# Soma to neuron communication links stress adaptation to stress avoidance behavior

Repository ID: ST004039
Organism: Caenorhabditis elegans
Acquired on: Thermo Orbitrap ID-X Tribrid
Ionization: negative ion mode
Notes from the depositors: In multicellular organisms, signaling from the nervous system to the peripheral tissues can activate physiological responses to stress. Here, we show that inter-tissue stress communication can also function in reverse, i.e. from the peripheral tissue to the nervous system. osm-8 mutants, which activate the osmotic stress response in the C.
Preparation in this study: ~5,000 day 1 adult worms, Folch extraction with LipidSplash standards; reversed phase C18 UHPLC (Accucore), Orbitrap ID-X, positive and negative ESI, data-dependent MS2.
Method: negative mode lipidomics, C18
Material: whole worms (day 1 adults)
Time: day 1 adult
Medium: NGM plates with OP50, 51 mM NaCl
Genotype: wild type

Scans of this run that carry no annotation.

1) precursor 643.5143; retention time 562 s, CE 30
strong (>30%): 67.7566 70.2157 72.6827 95.8742 125.5034 149.8493 189.6466 235.6118 515.6348

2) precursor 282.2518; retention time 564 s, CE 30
strong (>30%): 282.2522
medium (5-30%): 55.5484 73.6584 90.5351 114.9489 119.2534 149.4958 165.8734 168.4156

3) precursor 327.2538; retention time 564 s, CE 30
strong (>30%): 59.0140 327.2574
medium (5-30%): 54.9650 147.9951 192.8339 268.1084 309.2459

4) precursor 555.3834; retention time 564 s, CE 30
strong (>30%): 555.3847
weak (<5%): 96.1135 308.2767 321.2732 374.7338 400.0783 487.8064 551.9090

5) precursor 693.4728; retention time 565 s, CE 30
strong (>30%): 77.4949 148.7325 170.0663 187.2586 369.6887 372.8401

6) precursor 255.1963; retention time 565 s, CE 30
strong (>30%): 255.1972
medium (5-30%): 105.8536

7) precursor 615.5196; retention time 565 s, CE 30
strong (>30%): 160.2631 257.9302 370.1608

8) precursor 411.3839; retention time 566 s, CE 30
strong (>30%): 59.0141 82.5842 84.6714 156.6778 168.8734

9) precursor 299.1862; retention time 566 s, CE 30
strong (>30%): 51.9603 59.0138 87.0089 194.8203 299.1883

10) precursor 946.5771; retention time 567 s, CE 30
strong (>30%): 141.0169
medium (5-30%): 101.4762 129.7653 162.6815

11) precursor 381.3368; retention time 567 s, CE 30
strong (>30%): 381.3391
medium (5-30%): 92.1032 239.7387 356.7522

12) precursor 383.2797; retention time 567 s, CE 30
strong (>30%): 158.8694 165.2621 383.2806
medium (5-30%): 50.4464 51.1149 57.6934 105.1517 119.7625 167.1356 167.4964

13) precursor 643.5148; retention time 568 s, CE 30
strong (>30%): 81.1641 153.5158 620.1611

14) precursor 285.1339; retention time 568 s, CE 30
strong (>30%): 59.0136 285.1372

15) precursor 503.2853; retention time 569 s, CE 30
strong (>30%): 59.0139 66.0989 344.7773 385.4337 479.1370

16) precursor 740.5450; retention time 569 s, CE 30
strong (>30%): 288.2923 293.2131 740.5362
medium (5-30%): 152.9956 227.2025 241.2171 251.2010 253.2179 265.2181 267.2333 279.2317 281.2466 289.2968 305.2496 464.3116
weak (<5%): 356.0772 379.6742 679.7405

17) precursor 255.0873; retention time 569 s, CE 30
strong (>30%): 133.1085

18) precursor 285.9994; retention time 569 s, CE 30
strong (>30%): 59.0139 125.0603

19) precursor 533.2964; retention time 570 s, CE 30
strong (>30%): 59.0138 101.7270 196.0940 243.4060 355.8016

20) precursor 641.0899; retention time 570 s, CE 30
strong (>30%): 94.9967 173.0264 269.2483 470.1654

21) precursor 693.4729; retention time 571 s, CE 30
strong (>30%): 90.1953 104.8392 301.9550

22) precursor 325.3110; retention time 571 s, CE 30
strong (>30%): 325.3142
medium (5-30%): 141.0800 165.9071

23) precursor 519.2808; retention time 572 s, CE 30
strong (>30%): 59.0138 87.0092 230.0416 232.9176 277.1661 418.7730

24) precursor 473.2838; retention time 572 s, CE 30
strong (>30%): 59.0139 473.2827
medium (5-30%): 65.0485 99.0445 110.9146 115.1033 131.1310 143.0717 312.0391

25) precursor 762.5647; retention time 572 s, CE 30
strong (>30%): 279.2321 295.2281 303.2327
medium (5-30%): 132.1661 301.2181 305.2503 441.0084 448.3195 466.3320 499.1262 663.1408

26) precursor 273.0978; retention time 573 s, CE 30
strong (>30%): 59.0139 87.0089 213.0772 273.1005
medium (5-30%): 109.9735

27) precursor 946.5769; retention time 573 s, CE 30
strong (>30%): 141.0169
medium (5-30%): 288.9081 305.9560 313.8216

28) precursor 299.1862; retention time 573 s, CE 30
strong (>30%): 52.9586 59.0139 87.0090 146.0960 231.1592 299.1888

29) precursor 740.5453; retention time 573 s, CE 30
strong (>30%): 241.2181 242.2210 253.2177 279.2328 288.2928 289.2957
medium (5-30%): 103.1323 152.9965 251.2017 254.2226 265.2179 266.2202 267.2345 280.2375 281.2494 295.2269 305.2475 310.0334 684.8124

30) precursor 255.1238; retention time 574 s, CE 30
strong (>30%): 144.9626 255.1246

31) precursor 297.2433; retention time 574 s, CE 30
strong (>30%): 297.2434
medium (5-30%): 297.1721 297.2047 297.2799

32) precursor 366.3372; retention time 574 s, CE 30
strong (>30%): 366.3373
weak (<5%): 158.1526 168.0730 266.8373 345.2296

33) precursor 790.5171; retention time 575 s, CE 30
strong (>30%): 281.2486 301.2173
medium (5-30%): 168.0429 224.0690 257.2274 302.2208 506.3252
weak (<5%): 203.1801 279.2335 282.2517

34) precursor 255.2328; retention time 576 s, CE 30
strong (>30%): 255.2325
weak (<5%): 87.0083

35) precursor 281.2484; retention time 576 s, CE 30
strong (>30%): 281.2486
weak (<5%): 118.0863

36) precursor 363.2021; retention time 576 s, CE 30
strong (>30%): 57.0181 59.0138 113.0612 358.7770

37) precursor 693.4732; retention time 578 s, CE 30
strong (>30%): 237.5896 264.4261 313.0695 620.3069 652.7489

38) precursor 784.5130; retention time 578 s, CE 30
strong (>30%): 277.2175
medium (5-30%): 92.9586 207.8333 269.2485 319.2282 524.3086 784.5150

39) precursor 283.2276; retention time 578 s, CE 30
strong (>30%): 83.0502 239.1665

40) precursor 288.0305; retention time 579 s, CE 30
strong (>30%): 59.0138
medium (5-30%): 185.9619 203.9739 227.9727
weak (<5%): 228.9809

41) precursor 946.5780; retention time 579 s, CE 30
strong (>30%): 141.0167
medium (5-30%): 125.8428 145.0608 344.0101 704.9498

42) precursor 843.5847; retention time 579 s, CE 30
strong (>30%): 279.2322 280.2362 281.2390
medium (5-30%): 105.9549 168.0433 170.0468 280.2738 282.2430 288.1537 623.2094 768.5493 769.5474
weak (<5%): 91.0056 272.2668 323.9642 480.5508

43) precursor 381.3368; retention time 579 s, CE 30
strong (>30%): 79.8727 92.5389 96.4193 108.3280 164.4131 297.2374

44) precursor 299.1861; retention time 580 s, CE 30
strong (>30%): 57.0350 59.0138 299.1884

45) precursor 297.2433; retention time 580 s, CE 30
strong (>30%): 297.2431
weak (<5%): 51.0809

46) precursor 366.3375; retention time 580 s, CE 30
strong (>30%): 366.3386
medium (5-30%): 51.5971 52.4190 53.2620 60.2601 62.9901 73.5006 154.8307 186.4735 341.5491

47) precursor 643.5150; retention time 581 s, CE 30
strong (>30%): 83.0569 87.3617 105.7242 313.7354

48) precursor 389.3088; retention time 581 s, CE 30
strong (>30%): 59.0138
medium (5-30%): 57.8146 62.6322 68.6125 87.0091 194.4630 299.0416

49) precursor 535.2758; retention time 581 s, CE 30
strong (>30%): 81.5243 114.5539 138.2251 272.5049 305.0597

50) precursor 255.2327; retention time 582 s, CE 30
strong (>30%): 255.2325
weak (<5%): 87.0086

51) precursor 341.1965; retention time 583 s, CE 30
strong (>30%): 59.0139 61.5478 64.5097 74.8577 154.5667 168.0697

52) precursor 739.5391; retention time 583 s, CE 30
strong (>30%): 241.2173 288.2925
medium (5-30%): 152.9958 287.2862 739.5425
weak (<5%): 171.0053 277.2177 377.2122 451.2456 469.2571

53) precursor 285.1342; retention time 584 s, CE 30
strong (>30%): 59.0139 285.1342

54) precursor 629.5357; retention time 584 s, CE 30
strong (>30%): 87.3692 101.1469 227.6308 366.0664 432.1524 476.2672

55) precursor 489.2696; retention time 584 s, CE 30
strong (>30%): 59.0139 87.0090 250.2415 489.2652

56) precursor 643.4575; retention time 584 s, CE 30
strong (>30%): 91.3645 114.1643 158.8101 615.7863

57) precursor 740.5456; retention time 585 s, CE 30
strong (>30%): 241.2172 288.2924 740.5457
medium (5-30%): 152.9957 289.2957
weak (<5%): 171.0065 242.2207 277.2173 287.2855 377.2100 469.2563

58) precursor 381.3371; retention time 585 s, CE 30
strong (>30%): 381.3318
medium (5-30%): 65.8062 76.6470 86.0725 115.4521 128.4255 217.5352 262.5470

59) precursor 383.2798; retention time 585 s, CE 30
strong (>30%): 59.0139 383.2825
medium (5-30%): 163.4966

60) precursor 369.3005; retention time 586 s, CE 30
strong (>30%): 54.0262 113.0060 187.1393 258.3083 285.0805 351.2906

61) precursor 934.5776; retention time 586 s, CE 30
strong (>30%): 141.0167
medium (5-30%): 200.5039 237.1569 827.9453

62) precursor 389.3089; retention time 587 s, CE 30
strong (>30%): 59.0138
medium (5-30%): 187.0008 231.7566 237.9126

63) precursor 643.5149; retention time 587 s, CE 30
strong (>30%): 68.4616 91.2570 162.7899 168.5794 222.4148 223.6843 239.7519
